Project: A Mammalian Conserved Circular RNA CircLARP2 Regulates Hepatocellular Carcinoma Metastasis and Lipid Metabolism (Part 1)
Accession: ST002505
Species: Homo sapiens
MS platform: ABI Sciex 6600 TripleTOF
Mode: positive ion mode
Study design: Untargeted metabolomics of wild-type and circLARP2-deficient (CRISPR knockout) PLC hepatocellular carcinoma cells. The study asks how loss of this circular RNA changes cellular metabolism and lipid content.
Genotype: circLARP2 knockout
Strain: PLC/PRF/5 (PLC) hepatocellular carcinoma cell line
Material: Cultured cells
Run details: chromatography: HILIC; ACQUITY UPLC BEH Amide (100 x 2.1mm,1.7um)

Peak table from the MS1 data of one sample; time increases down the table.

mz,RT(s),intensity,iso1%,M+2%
1432.0075,975,1.0e7,62,29
1435.9577,976,5.8e6,86,46
991.8158,976,4.3e6,66,24
587.5020,978,6.1e6,43,-
729.6350,978,3.2e6,48,-
995.8492,979,1.7e7,63,25
755.6506,979,3.4e6,57,-
902.7546,979,2.6e6,-,-
1461.9748,979,2.0e6,100,-
1439.9989,980,6.5e6,87,45
750.6953,980,6.0e6,70,-
715.6580,980,5.5e6,56,13
928.7709,980,5.0e6,59,-
778.7263,980,4.4e6,65,-
1392.9880,981,1.9e7,82,43
1397.9429,981,8.9e6,81,-
339.2885,981,5.9e6,19,-
1021.8650,981,5.9e6,67,24
451.4136,981,5.7e6,31,-
1349.9462,981,4.2e6,83,44
752.7098,981,3.6e6,50,-
1445.9357,981,3.3e6,84,-
1047.8800,981,2.4e6,76,-
663.6273,981,2.3e6,45,-
744.5883,981,2.1e6,-,-
733.5556,981,1.7e6,-,-
1458.0240,982,5.1e6,73,-
1366.9727,982,2.9e6,72,-
597.4864,982,2.3e6,47,-
626.5208,982,1.8e6,-,-
726.6917,982,1.7e6,54,-
814.6854,982,1.7e6,-,-
724.6801,983,4.4e6,-,-
842.7214,983,3.4e6,69,-
563.4080,983,3.1e6,46,-
950.7957,983,3.1e6,68,-
549.4867,984,2.7e7,-,-
907.7262,984,2.4e7,-,-
535.3771,984,2.1e7,38,8
603.4395,984,2.1e7,41,13
781.6108,984,2.1e7,67,23
713.5485,984,2.0e7,55,16
671.5019,984,1.8e7,50,20
467.3147,984,1.6e7,34,-
645.4860,984,1.3e7,47,15
577.4238,984,1.3e7,43,12
399.2520,984,1.2e7,27,-
509.3617,984,1.1e7,37,-
845.6786,984,1.1e7,63,24
441.2993,984,1.1e7,27,-
591.4394,984,1.1e7,38,-
523.3772,984,9.6e6,45,-
237.1115,984,9.4e6,16,-
455.3147,984,9.1e6,34,-
659.5019,984,8.3e6,62,-
331.1896,984,7.5e6,25,-
667.6163,984,6.4e6,57,-
901.6445,984,6.3e6,72,28
922.7649,984,6.1e6,65,23
689.6425,984,6.0e6,69,-
753.5792,984,5.9e6,43,28
425.3975,984,5.2e6,38,-
477.4445,984,5.0e6,31,-
936.7779,984,4.9e6,67,-
685.5170,984,4.7e6,39,-
625.5175,984,4.5e6,-,-
795.6270,984,4.3e6,75,19
463.4289,984,4.3e6,33,-
549.3926,984,4.2e6,-,-
507.3461,984,4.0e6,30,-
657.4861,984,3.8e6,53,-
481.3301,984,3.6e6,-,-
531.4911,984,3.4e6,42,-
381.2414,984,3.2e6,-,-
725.5488,984,3.1e6,-,-
219.1009,984,3.0e6,-,-
589.4239,984,3.0e6,62,-
409.3818,984,2.9e6,43,-
550.5912,984,2.8e6,-,-
968.7675,984,2.8e6,70,-
495.3458,984,2.8e6,-,-
631.4700,984,2.7e6,-,-
275.1269,984,2.5e6,-,-
413.2677,984,2.5e6,-,-
533.5069,984,2.4e6,-,-
245.2256,984,2.4e6,-,-
453.2989,984,2.4e6,-,-
679.6162,984,2.3e6,-,-
793.6107,984,2.2e6,-,-
849.6740,984,2.1e6,-,-
259.2412,984,2.1e6,-,-
475.4289,984,2.1e6,-,-
994.7833,984,2.0e6,88,-
367.3349,984,2.0e6,-,-
794.6140,984,2.0e6,-,-
339.3039,984,2.0e6,-,-
231.2101,984,1.9e6,-,-
287.1634,984,1.9e6,-,-
299.1634,984,1.9e6,-,-
223.0957,984,1.9e6,-,-
